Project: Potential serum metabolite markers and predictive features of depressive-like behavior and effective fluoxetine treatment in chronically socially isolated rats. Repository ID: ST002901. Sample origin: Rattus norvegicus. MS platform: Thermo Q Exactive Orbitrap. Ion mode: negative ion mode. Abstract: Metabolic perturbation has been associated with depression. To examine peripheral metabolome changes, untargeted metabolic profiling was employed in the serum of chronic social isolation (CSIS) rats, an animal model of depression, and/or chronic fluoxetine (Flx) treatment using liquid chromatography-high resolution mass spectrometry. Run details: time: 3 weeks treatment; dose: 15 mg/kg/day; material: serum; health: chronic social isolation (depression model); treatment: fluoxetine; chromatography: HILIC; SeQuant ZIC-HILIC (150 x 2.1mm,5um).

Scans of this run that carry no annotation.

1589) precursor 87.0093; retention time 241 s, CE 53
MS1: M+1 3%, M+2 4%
53.7869 = 18; 56.3648 = 18; 70.2322 = 21; 71.0585 = 20; 72.4985 = 22
76.0279 = 20; 87.0093 = 100

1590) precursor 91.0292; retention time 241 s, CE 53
54.1764 = 20; 72.7867 = 28; 91.0295 = 100

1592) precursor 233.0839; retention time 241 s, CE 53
233.0842 = 100; 254.2408 = 7; 276.2372 = 8; 281.8155 = 6; 373.0594 = 8
413.9726 = 7; 521.2639 = 8; 1326.9873 = 9; 2991.0674 = 11

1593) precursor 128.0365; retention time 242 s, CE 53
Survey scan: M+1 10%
63.0854 = 44; 82.0668 = 58; 91.9740 = 100; 128.0365 = 86

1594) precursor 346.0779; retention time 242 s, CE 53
61.9882 = 100; 62.9053 = 14; 79.9278 = 14; 107.0517 = 18; 283.0834 = 19
323.8864 = 16

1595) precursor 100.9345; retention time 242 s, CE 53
51.8101 = 45; 69.6728 = 44; 91.9750 = 100

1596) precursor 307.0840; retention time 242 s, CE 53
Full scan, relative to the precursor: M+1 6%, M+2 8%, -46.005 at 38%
71.0139 = 80; 72.0530 = 44; 91.9732 = 71; 92.0060 = 52; 115.0217 = 91
157.0329 = 51; 248.8800 = 55; 307.0835 = 100

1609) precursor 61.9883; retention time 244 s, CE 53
61.9883 = 100

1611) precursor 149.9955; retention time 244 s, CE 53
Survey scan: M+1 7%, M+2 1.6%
56.9494 = 38; 106.0061 = 67; 119.9090 = 34; 149.9952 = 100

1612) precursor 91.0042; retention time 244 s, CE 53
53.0080 = 100; 58.8931 = 96; 65.0000 = 98

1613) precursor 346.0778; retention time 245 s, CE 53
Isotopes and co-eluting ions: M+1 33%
58.9201 = 15; 61.0598 = 15; 61.9882 = 100; 222.9576 = 24

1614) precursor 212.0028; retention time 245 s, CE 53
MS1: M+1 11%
70.9395 = 8; 79.9577 = 83; 122.1440 = 9; 131.0389 = 55; 132.0468 = 100
161.8966 = 11; 212.0032 = 54

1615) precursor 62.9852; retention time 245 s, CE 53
51.6666 = 2; 51.9488 = 2; 62.9853 = 100

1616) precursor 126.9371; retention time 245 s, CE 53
83.9519 = 92; 87.0621 = 100; 91.9726 = 94

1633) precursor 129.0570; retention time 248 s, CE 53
51.0992 = 37; 53.7208 = 38; 69.4364 = 41; 71.5552 = 51; 85.0300 = 100
101.0258 = 56

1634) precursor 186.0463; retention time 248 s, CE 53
108.8888 = 7; 114.0258 = 100; 132.9382 = 7; 151.8753 = 9; 186.0464 = 68

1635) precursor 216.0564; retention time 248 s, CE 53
51.1813 = 10; 53.4302 = 12; 57.8159 = 10; 71.5901 = 11; 78.2149 = 11
90.5806 = 10; 91.9755 = 21; 114.0258 = 100; 135.6154 = 11; 159.4903 = 13
197.4064 = 14; 216.0568 = 71

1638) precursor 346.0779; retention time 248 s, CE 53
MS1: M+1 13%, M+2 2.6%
52.5902 = 66; 57.3056 = 66; 61.9883 = 100; 92.3123 = 71; 111.6385 = 73
121.2009 = 72; 130.6689 = 88; 141.2157 = 85; 165.5932 = 71; 176.3280 = 84

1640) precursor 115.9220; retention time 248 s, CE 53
51.7564 = 82; 55.6466 = 100; 57.2185 = 82

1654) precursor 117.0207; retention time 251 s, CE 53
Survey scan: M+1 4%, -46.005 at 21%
66.8993 = 26; 71.0503 = 38; 73.0296 = 100; 77.0073 = 28; 78.9183 = 26
91.9768 = 30; 99.9268 = 93

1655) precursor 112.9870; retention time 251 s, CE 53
56.9362 = 22; 59.1398 = 25; 67.5550 = 25; 68.9958 = 100

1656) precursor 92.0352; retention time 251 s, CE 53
53.7601 = 77; 62.7881 = 89; 64.7788 = 93; 92.0354 = 100

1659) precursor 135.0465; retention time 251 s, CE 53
61.0096 = 30; 84.0855 = 30; 135.0463 = 100

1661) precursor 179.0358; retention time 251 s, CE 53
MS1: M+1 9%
57.9755 = 43; 102.1229 = 10; 108.0223 = 10; 114.9375 = 11; 134.0382 = 33
135.0465 = 100

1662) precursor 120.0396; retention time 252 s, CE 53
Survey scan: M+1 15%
55.9955 = 44; 57.9282 = 49; 111.8946 = 59; 120.0402 = 100

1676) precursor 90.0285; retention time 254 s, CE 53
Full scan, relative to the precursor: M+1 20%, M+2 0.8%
50.5699 = 3; 50.5769 = 3; 61.9453 = 3; 68.5539 = 3; 69.3028 = 4
90.0284 = 100

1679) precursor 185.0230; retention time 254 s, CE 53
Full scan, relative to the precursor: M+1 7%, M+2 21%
62.2283 = 81; 89.5669 = 98; 105.8964 = 100; 129.9322 = 97; 172.0469 = 97

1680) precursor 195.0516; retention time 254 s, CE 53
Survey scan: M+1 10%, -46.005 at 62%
68.8565 = 83; 69.4742 = 95; 74.5893 = 83; 78.3627 = 89; 86.6387 = 90
101.8357 = 95; 150.4309 = 100

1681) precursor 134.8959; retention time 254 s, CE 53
91.9749 = 55; 96.1232 = 22; 99.9268 = 35; 134.8961 = 100

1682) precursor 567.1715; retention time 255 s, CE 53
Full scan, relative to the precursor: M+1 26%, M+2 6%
51.9587 = 61; 91.9751 = 100; 116.9940 = 77; 140.0205 = 70; 244.8551 = 87
397.6605 = 76

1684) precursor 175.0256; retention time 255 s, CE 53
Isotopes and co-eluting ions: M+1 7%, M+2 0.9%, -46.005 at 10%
59.8280 = 62; 60.3485 = 70; 84.5777 = 73; 89.2576 = 75; 102.3674 = 100
105.1523 = 80

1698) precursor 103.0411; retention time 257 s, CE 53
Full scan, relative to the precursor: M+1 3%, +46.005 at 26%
57.0344 = 90; 59.0138 = 32; 73.0295 = 61; 98.0560 = 22; 103.0411 = 100

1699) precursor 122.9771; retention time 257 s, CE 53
50.5814 = 5; 56.7351 = 4; 59.3916 = 5; 75.1390 = 5; 79.9577 = 100
82.1825 = 5; 94.9819 = 25; 100.5362 = 6; 122.9773 = 28

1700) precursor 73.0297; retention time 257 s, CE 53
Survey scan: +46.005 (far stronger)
57.1911 = 18; 60.5615 = 16; 73.0298 = 100

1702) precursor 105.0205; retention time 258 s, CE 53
55.4430 = 34; 72.9932 = 34; 76.2748 = 28; 105.0206 = 100

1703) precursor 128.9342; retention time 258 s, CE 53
50.4242 = 30; 60.7612 = 35; 65.6061 = 38; 85.0300 = 100; 90.6085 = 45
91.9767 = 79; 104.9676 = 34

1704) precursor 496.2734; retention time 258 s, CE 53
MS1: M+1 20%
79.9576 = 100; 126.9709 = 15; 161.9377 = 15; 196.1410 = 14; 234.1553 = 17
252.2509 = 17; 338.8712 = 21; 446.1295 = 15; 496.2722 = 67

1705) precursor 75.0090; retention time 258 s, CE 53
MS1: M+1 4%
60.1506 = 43; 65.9557 = 37; 70.4172 = 36; 75.0090 = 100

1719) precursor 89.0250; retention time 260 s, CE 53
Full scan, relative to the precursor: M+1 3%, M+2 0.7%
71.0139 = 3; 87.0093 = 2; 89.0250 = 100

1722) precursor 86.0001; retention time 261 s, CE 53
54.7856 = 25; 59.4231 = 24; 65.7689 = 21; 82.8733 = 27; 86.0001 = 100

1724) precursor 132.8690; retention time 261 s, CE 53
54.1822 = 46; 56.3464 = 40; 58.2110 = 44; 59.5327 = 40; 61.9693 = 42
96.3581 = 47; 108.6467 = 59; 132.8693 = 100

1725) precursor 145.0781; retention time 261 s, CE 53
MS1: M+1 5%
130.4100 = 36; 145.0781 = 100

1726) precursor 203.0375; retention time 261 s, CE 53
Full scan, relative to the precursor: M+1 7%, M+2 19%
91.9734 = 33; 112.8622 = 23; 115.0221 = 100; 203.0381 = 84

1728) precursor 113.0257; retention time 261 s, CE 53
68.9958 = 100; 103.2237 = 30

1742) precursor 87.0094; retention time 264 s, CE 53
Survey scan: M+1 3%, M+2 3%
51.5501 = 17; 53.4544 = 18; 57.1550 = 22; 84.1815 = 18; 87.0093 = 100

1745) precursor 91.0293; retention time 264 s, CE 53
50.3476 = 16; 59.8493 = 17; 70.1636 = 20; 91.0294 = 100

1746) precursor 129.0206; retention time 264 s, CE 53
50.5037 = 53; 65.4149 = 57; 67.5438 = 60; 85.0300 = 100; 91.9717 = 63
110.4914 = 73

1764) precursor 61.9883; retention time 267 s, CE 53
61.9883 = 100

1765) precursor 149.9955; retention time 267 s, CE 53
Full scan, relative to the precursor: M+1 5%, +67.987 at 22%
70.8938 = 46; 114.8495 = 52; 124.9119 = 49; 149.9954 = 100

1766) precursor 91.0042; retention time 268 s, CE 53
82.5518 = 100

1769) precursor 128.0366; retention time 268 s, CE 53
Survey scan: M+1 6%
50.9959 = 24; 91.9717 = 68; 91.9777 = 79; 128.0367 = 100
